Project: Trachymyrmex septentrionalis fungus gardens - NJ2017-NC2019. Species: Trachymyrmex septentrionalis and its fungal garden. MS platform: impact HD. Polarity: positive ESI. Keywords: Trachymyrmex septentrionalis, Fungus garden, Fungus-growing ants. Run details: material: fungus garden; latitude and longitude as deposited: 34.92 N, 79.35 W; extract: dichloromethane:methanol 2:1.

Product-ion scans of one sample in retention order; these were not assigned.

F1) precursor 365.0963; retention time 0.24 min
[138.9461,45] [172.0268,37] [175.0334,131] [187.0316,58] [194.0496,56] [203.0323,358] [217.0499,38] [232.9807,50] [327.1002,60] [365.0949,999]

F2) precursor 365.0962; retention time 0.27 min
[129.0261,58] [146.0533,77] [172.0277,75] [175.0336,398] [187.0343,106] [203.0323,383] [217.0489,73] [363.0810,70] [363.1205,148] [365.0966,999]

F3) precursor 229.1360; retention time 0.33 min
[70.0270,176] [84.0456,55] [96.0466,47] [114.0241,97] [124.0468,42] [142.0592,999] [143.0607,46] [229.1355,698]

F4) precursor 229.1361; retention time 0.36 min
[70.0273,92] [84.0449,63] [84.9248,47] [86.0243,48] [96.0458,51] [114.0243,113] [142.0585,999] [170.0579,57] [229.1368,670]

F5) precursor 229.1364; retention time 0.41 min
[70.0259,128] [96.0469,102] [114.0240,57] [114.0600,50] [124.0458,46] [142.0595,999] [143.0633,56] [229.1358,851]

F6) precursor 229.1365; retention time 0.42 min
[70.0266,145] [96.0470,101] [114.0237,95] [114.0605,68] [124.0437,46] [126.0641,48] [142.0589,999] [143.0631,60] [229.1355,717]

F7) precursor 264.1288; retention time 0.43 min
[84.9926,93] [86.0595,72] [86.9956,139] [128.0789,140] [131.0284,250] [136.0334,113] [182.0940,264] [200.1075,999] [201.1111,88] [228.1048,238]

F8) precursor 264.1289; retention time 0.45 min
[86.0615,72] [86.9957,124] [126.0262,62] [128.0790,102] [131.0291,193] [136.0334,66] [182.0946,213] [200.1076,999] [228.1034,156] [246.1146,101]

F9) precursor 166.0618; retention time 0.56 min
[79.0178,65] [91.0197,109] [93.0355,80] [103.0214,885] [104.0259,54] [120.0505,999] [121.0544,94]

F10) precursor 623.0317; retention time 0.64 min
[393.9634,205] [413.9699,138] [415.9657,128] [455.9827,187] [475.9891,214] [477.9856,367] [540.0040,961] [541.0069,122] [558.0142,295] [623.0317,999]

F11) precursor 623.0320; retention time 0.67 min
[331.9429,110] [393.9623,217] [413.9705,133] [415.9659,123] [455.9827,191] [475.9884,223] [477.9852,354] [540.0037,924] [558.0143,283] [623.0315,999]

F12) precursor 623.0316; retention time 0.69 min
[331.9426,110] [393.9633,202] [413.9697,136] [415.9647,130] [455.9822,174] [475.9905,196] [477.9847,318] [540.0038,904] [558.0150,288] [623.0322,999]

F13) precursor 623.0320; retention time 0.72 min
[331.9427,129] [393.9636,197] [413.9706,128] [415.9648,139] [455.9830,185] [475.9901,212] [477.9851,360] [540.0041,960] [558.0148,298] [623.0322,999]

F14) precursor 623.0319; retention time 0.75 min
[331.9427,111] [393.9626,224] [413.9689,134] [415.9642,135] [455.9830,174] [475.9892,207] [477.9842,355] [540.0042,956] [558.0154,283] [623.0317,999]

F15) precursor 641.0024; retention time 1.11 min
[540.0096,143] [602.0219,999] [603.0357,141]

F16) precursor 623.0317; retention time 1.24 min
[393.9630,188] [413.9708,107] [415.9649,109] [455.9833,158] [475.9895,176] [477.9849,310] [540.0038,843] [541.0065,91] [558.0154,296] [623.0318,999]

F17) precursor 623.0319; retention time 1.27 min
[393.9629,180] [413.9704,93] [415.9667,114] [455.9822,143] [475.9889,163] [477.9852,326] [540.0043,797] [541.0077,89] [558.0140,253] [623.0322,999]

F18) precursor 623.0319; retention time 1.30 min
[331.9438,115] [393.9620,190] [413.9689,133] [415.9651,135] [455.9822,171] [475.9885,189] [477.9844,374] [540.0035,874] [558.0159,306] [623.0316,999]

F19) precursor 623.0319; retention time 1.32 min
[393.9627,181] [413.9700,121] [415.9658,103] [455.9827,176] [475.9896,172] [477.9854,289] [540.0036,816] [541.0061,95] [558.0146,277] [623.0316,999]

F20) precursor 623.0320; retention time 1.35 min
[331.9427,135] [393.9628,215] [413.9711,131] [415.9664,149] [455.9825,217] [475.9891,229] [477.9838,388] [540.0038,990] [558.0147,315] [623.0320,999]

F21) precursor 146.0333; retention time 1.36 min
[76.9996,28] [84.9270,12] [91.0196,133] [104.0175,51] [105.0183,20] [117.0265,101] [118.0342,83] [128.0206,35] [129.0207,17] [146.0332,999]

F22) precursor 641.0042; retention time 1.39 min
[338.4854,344] [602.0212,999] [603.0313,371] [641.0047,637]

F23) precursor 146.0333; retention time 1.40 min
[77.0021,29] [91.0195,83] [92.0139,18] [104.0139,41] [105.0119,19] [117.0267,116] [118.0341,82] [128.0200,58] [129.0222,18] [146.0330,999]

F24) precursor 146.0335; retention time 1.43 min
[77.0000,42] [84.9245,34] [91.0188,178] [92.0262,29] [104.0168,39] [105.0153,38] [117.0263,142] [118.0338,112] [128.0213,60] [146.0331,999]

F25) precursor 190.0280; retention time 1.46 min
[89.0037,85] [116.0187,273] [144.0175,327] [162.0301,999] [163.0333,65]

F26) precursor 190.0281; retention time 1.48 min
[89.0032,91] [116.0186,330] [144.0172,402] [162.0301,999] [163.0335,86]

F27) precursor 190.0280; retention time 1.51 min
[89.0034,85] [116.0185,320] [144.0172,372] [162.0302,999] [163.0335,79]

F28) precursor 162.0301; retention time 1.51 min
[89.0027,242] [94.0332,45] [116.0185,646] [120.0135,109] [144.0173,385] [162.0298,999]

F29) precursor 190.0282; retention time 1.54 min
[89.0033,79] [116.0187,321] [144.0174,419] [162.0303,999] [163.0333,86]

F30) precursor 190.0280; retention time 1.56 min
[89.0029,97] [116.0187,319] [144.0174,385] [162.0301,999] [163.0337,89]

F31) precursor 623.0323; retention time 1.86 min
[331.9433,116] [393.9629,205] [413.9704,136] [415.9661,124] [455.9823,183] [475.9898,222] [477.9853,362] [540.0040,928] [558.0145,288] [623.0314,999]

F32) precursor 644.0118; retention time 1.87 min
[582.0123,74] [602.0225,277] [622.0280,62] [644.0081,999]

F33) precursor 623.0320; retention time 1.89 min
[393.9629,200] [413.9700,140] [415.9668,111] [455.9821,168] [475.9899,200] [477.9864,323] [540.0037,859] [541.0066,102] [558.0154,276] [623.0316,999]

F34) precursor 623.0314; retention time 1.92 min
[331.9420,103] [393.9626,187] [413.9701,126] [415.9664,108] [455.9820,174] [475.9893,192] [477.9854,355] [540.0035,894] [558.0145,291] [623.0316,999]

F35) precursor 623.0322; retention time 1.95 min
[331.9439,123] [393.9633,215] [413.9698,139] [415.9663,126] [455.9824,198] [475.9896,203] [477.9853,350] [540.0045,902] [558.0141,294] [623.0316,999]

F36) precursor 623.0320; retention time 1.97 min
[393.9634,215] [413.9701,145] [415.9657,131] [455.9820,182] [475.9894,221] [477.9853,349] [540.0043,910] [541.0074,116] [558.0157,296] [623.0314,999]

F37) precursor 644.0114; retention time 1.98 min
[308.4789,45] [602.0203,323] [603.0218,49] [644.0125,999]

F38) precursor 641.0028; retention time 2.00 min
[602.0196,999] [603.0211,304] [640.9988,364]

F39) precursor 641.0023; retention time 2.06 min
[602.0263,999] [603.0154,133] [640.9993,130]

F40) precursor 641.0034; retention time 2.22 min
[602.0250,999] [603.0238,153]

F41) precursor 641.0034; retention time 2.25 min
[540.0009,162] [602.0234,999] [603.0393,146] [622.0277,136] [641.0074,257]

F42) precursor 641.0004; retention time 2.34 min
[258.0479,187] [329.1288,184] [602.0220,999]

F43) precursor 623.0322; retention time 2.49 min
[331.9432,131] [393.9628,221] [413.9703,132] [415.9657,147] [455.9838,180] [475.9899,212] [477.9854,334] [540.0043,941] [558.0156,308] [623.0322,999]

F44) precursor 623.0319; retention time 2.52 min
[393.9625,232] [413.9691,157] [415.9659,124] [455.9826,194] [475.9896,202] [477.9855,363] [540.0040,898] [541.0071,100] [558.0144,289] [623.0315,999]

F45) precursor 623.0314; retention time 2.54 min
[331.9432,135] [393.9637,229] [413.9700,151] [415.9655,126] [455.9833,190] [475.9899,194] [477.9846,386] [540.0038,941] [558.0151,309] [623.0317,999]

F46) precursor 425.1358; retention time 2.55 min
[114.0962,32] [140.0395,53] [150.0512,168] [213.1043,26] [255.0275,24] [295.1013,36] [423.1971,34] [425.1361,999]

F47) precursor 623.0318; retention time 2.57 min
[331.9433,115] [393.9631,227] [413.9699,137] [415.9661,126] [455.9834,193] [475.9891,202] [477.9854,354] [540.0038,970] [558.0156,282] [623.0312,999]

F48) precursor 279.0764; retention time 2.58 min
[92.0143,229] [108.0124,697] [122.0408,135] [124.0572,999] [125.0603,118] [155.9856,538] [186.0110,357] [204.0233,714] [213.0938,226] [279.0780,177]

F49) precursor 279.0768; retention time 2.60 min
[92.0148,278] [108.0123,664] [122.0414,84] [124.0572,999] [125.0587,73] [155.9854,431] [186.0105,264] [204.0233,575] [213.0933,177] [279.0764,126]

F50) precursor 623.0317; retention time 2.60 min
[393.9632,175] [413.9696,124] [415.9666,115] [455.9818,161] [475.9896,185] [477.9842,314] [540.0044,887] [541.0065,97] [558.0145,276] [623.0312,999]

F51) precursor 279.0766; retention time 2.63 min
[92.0147,236] [108.0121,582] [122.0425,101] [124.0572,999] [125.0595,76] [155.9854,404] [186.0106,237] [204.0228,513] [213.0943,181] [279.0764,131]

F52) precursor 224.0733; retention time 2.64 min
[77.0001,140] [91.0192,117] [95.0154,131] [105.0011,999] [105.0369,52] [119.0577,49] [132.0191,40] [164.0045,42]

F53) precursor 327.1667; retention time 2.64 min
[106.0340,37] [125.0308,24] [134.0296,48] [145.0730,23] [175.0358,33] [175.0636,22] [191.0598,96] [325.1163,27] [325.1513,147] [327.1665,999]

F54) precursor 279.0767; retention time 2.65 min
[92.0151,262] [108.0124,641] [120.0498,125] [122.0410,77] [124.0570,999] [155.9860,412] [186.0114,222] [204.0227,539] [213.0934,197] [279.0755,86]

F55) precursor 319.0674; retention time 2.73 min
[91.0204,40] [105.0014,124] [106.0058,53] [132.0536,38] [142.9745,44] [148.9670,41] [187.0078,46] [196.9907,39] [301.0541,71] [319.0673,999]

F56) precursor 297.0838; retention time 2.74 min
[79.0170,53] [83.0127,56] [95.0153,50] [105.0008,999] [106.0051,56] [111.0126,198] [123.0139,154] [129.0263,44] [139.0103,79]

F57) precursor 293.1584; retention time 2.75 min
[77.0007,73] [79.0158,49] [83.0133,135] [95.0152,96] [105.0006,999] [111.0105,160] [123.0147,272] [139.0116,75] [275.1457,86] [293.1573,913]

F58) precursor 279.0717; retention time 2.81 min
[103.0217,162] [120.0510,999] [121.0539,193] [131.0556,85] [155.9818,76] [159.0891,70] [201.0446,103] [202.0258,102] [259.0552,84] [263.0044,205]

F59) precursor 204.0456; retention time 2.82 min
[116.0185,107] [144.0166,402] [145.0214,42] [162.0304,999] [163.0316,80]

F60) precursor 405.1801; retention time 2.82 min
[175.0486,84] [193.0277,60] [343.1807,60] [353.1615,170] [371.1740,392] [372.1806,91] [389.1842,461] [390.1878,62] [403.1694,81] [405.1811,999]

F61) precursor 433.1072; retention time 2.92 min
[283.0458,618] [284.0510,216] [297.0628,78] [313.0586,999] [314.0623,193] [323.0801,153] [337.0600,177] [379.0724,137] [397.0837,245] [415.0942,113]

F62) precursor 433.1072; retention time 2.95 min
[283.0461,999] [284.0510,239] [309.0626,217] [313.0585,891] [314.0630,210] [323.0785,202] [337.0585,325] [349.0594,170] [361.0629,128] [379.0730,180]

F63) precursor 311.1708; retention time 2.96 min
[133.0735,72] [145.0403,61] [185.0710,47] [207.1158,68] [309.1519,147] [311.1705,999]

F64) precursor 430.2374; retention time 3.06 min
[99.0088,56] [102.0600,45] [115.0080,115] [123.0866,169] [159.0392,403] [160.0406,47] [216.1037,999] [217.1077,115] [303.0367,143] [430.2363,112]

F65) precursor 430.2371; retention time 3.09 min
[99.0099,104] [102.0583,113] [115.0062,173] [123.0872,219] [147.0885,72] [159.0405,481] [216.1030,999] [283.0513,71] [303.0380,131] [430.2392,131]

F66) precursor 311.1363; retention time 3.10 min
[109.0329,165] [125.0299,255] [127.0097,96] [137.0313,999] [149.0696,138] [167.0840,150] [187.0891,103] [205.1011,75] [233.0991,300] [309.1557,179]

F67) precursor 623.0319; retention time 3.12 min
[331.9434,120] [393.9631,222] [413.9699,132] [415.9662,132] [455.9824,170] [475.9890,224] [477.9861,380] [540.0043,977] [558.0162,309] [623.0324,999]

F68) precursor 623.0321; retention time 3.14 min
[331.9426,127] [393.9630,223] [413.9685,104] [415.9655,131] [455.9812,185] [475.9898,194] [477.9853,343] [540.0043,875] [558.0145,285] [623.0322,999]

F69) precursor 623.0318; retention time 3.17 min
[331.9427,114] [393.9630,195] [413.9700,143] [415.9659,125] [455.9821,176] [475.9887,188] [477.9846,334] [540.0031,868] [558.0146,304] [623.0318,999]

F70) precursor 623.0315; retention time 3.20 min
[331.9418,113] [393.9621,221] [413.9692,125] [415.9652,151] [455.9829,175] [475.9885,219] [477.9851,346] [540.0033,883] [558.0148,295] [623.0317,999]

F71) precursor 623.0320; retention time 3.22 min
[331.9434,129] [393.9637,229] [413.9701,144] [415.9654,133] [455.9822,182] [475.9898,212] [477.9851,357] [540.0039,943] [558.0146,297] [623.0316,999]

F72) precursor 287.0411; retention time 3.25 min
[120.9987,82] [121.0351,47] [136.9946,41] [145.0744,50] [152.9922,192] [153.9939,47] [164.9920,97] [241.0349,43] [258.0388,46] [287.0410,999]

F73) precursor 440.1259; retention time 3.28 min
[157.0235,25] [174.0274,29] [259.1525,23] [261.1655,33] [262.1715,22] [306.1801,61] [307.0693,27] [437.2428,52] [438.2100,32] [440.1268,999]

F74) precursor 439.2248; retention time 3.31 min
[174.0331,24] [203.0354,28] [213.1066,24] [259.1521,40] [261.1668,26] [277.1591,24] [369.1778,122] [437.2068,38] [437.2402,42] [439.2240,999]

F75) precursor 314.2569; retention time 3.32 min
[79.0164,96] [151.0847,67] [159.0553,61] [182.1324,181] [200.1436,191] [236.1829,58] [296.2455,952] [297.2498,167] [298.2536,65] [314.2573,999]

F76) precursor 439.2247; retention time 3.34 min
[151.0843,33] [157.0756,31] [189.1046,28] [203.0294,52] [257.0545,26] [259.1518,72] [369.1849,112] [437.2115,41] [437.2473,56] [439.2254,999]

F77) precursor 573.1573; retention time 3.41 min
[307.0678,52] [363.0970,70] [451.1162,999] [452.1202,228] [573.1569,365]

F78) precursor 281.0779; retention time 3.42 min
[105.0009,52] [223.0678,999] [224.0706,137] [235.0685,227] [236.0726,41] [237.0844,45] [281.0779,501]

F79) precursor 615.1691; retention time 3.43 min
[163.0875,66] [175.0477,68] [285.0592,111] [307.0446,229] [331.0912,200] [441.2132,70] [454.2256,84] [540.0035,58] [613.2855,61] [615.1681,999]

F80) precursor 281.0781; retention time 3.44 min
[105.0008,60] [223.0683,999] [224.0703,144] [235.0682,194] [237.0833,47] [281.0776,422]

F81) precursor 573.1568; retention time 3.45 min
[184.0503,125] [307.0651,103] [309.1906,95] [363.0962,107] [451.1153,999] [452.1182,225] [453.1165,69] [529.2660,45] [571.2888,83] [573.1560,247]

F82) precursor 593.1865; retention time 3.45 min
[119.0184,49] [147.0172,999] [148.0200,109] [285.0619,779] [286.0665,136] [287.0421,500] [291.0718,139] [309.1889,85] [447.1273,82] [591.2767,54]

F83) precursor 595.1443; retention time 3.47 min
[119.0191,50] [147.0174,999] [148.0209,102] [287.0411,320] [288.0449,49] [291.0724,67]

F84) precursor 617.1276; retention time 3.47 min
[147.0170,173] [309.0248,159] [331.0667,320] [393.9629,209] [455.9833,166] [475.9908,207] [477.9843,363] [540.0046,999] [558.0139,327] [617.1265,901]

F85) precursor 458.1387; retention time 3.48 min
[105.0012,999] [106.0053,98] [134.0313,239] [139.0096,88] [161.0714,54] [162.0308,287] [190.0276,62] [261.0585,77] [279.0715,67] [456.2340,43]

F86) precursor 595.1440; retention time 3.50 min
[119.0188,49] [147.0175,999] [148.0210,104] [287.0410,333] [288.0446,46] [291.0726,74]

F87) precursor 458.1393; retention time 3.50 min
[95.0514,85] [105.0011,999] [106.0068,96] [134.0325,138] [135.0341,82] [139.0113,82] [145.0750,82] [162.0296,141] [163.0855,112] [279.0703,129]

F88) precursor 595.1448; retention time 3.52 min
[119.0192,57] [147.0174,999] [148.0208,90] [287.0413,578] [288.0440,105]

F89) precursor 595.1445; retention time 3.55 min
[119.0184,44] [147.0169,999] [148.0184,72] [152.0315,46] [285.0606,61] [287.0410,596] [288.0460,64] [319.0639,78] [593.3203,100]

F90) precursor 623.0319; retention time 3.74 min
[331.9429,118] [393.9630,181] [413.9708,125] [415.9661,132] [455.9829,155] [475.9892,203] [477.9848,311] [540.0038,877] [558.0154,274] [623.0317,999]

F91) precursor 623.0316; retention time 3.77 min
[331.9444,108] [393.9629,212] [413.9694,121] [415.9657,123] [455.9832,185] [475.9889,233] [477.9860,319] [540.0043,870] [558.0148,286] [623.0316,999]

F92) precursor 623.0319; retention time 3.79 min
[331.9428,118] [393.9630,198] [413.9698,128] [415.9661,132] [455.9824,161] [475.9897,205] [477.9847,371] [540.0039,909] [558.0148,274] [623.0322,999]

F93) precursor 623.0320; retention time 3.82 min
[331.9438,109] [393.9634,227] [413.9693,134] [415.9661,128] [455.9814,183] [475.9891,207] [477.9851,382] [540.0039,939] [558.0145,301] [623.0310,999]

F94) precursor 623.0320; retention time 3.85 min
[393.9630,215] [413.9694,132] [415.9649,132] [455.9819,159] [475.9888,226] [477.9847,390] [540.0037,990] [541.0074,112] [558.0142,295] [623.0317,999]

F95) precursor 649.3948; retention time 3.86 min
[233.1357,60] [423.3179,59] [441.3265,63] [451.3155,114] [452.3217,69] [469.3252,374] [470.3315,98] [485.3222,273] [487.3377,999] [488.3402,270]

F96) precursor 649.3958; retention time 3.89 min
[189.1413,49] [451.3140,106] [452.3150,48] [469.3264,137] [470.3313,49] [485.3188,101] [487.3376,999] [488.3415,390] [489.3469,72]

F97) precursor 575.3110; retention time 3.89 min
[105.0378,24] [120.9364,215] [135.0888,22] [147.0170,139] [177.0659,22] [315.1549,23] [557.2947,23] [572.0253,22] [573.3008,79] [575.3109,999]

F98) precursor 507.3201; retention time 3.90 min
[145.0747,206] [147.0907,204] [159.0918,290] [173.1099,291] [175.1252,234] [187.1265,296] [189.1412,389] [201.1427,999] [202.1460,203] [409.3405,211]

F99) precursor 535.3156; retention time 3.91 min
[145.0742,184] [161.1079,197] [187.1255,222] [189.1418,196] [191.1578,840] [201.1431,999] [203.1579,272] [233.1357,188] [247.1527,370] [535.3235,206]

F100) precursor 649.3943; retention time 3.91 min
[451.3173,239] [452.3195,92] [467.3127,99] [469.3275,211] [485.3219,605] [486.3259,232] [487.3381,999] [488.3415,421] [489.3416,84] [647.3770,133]
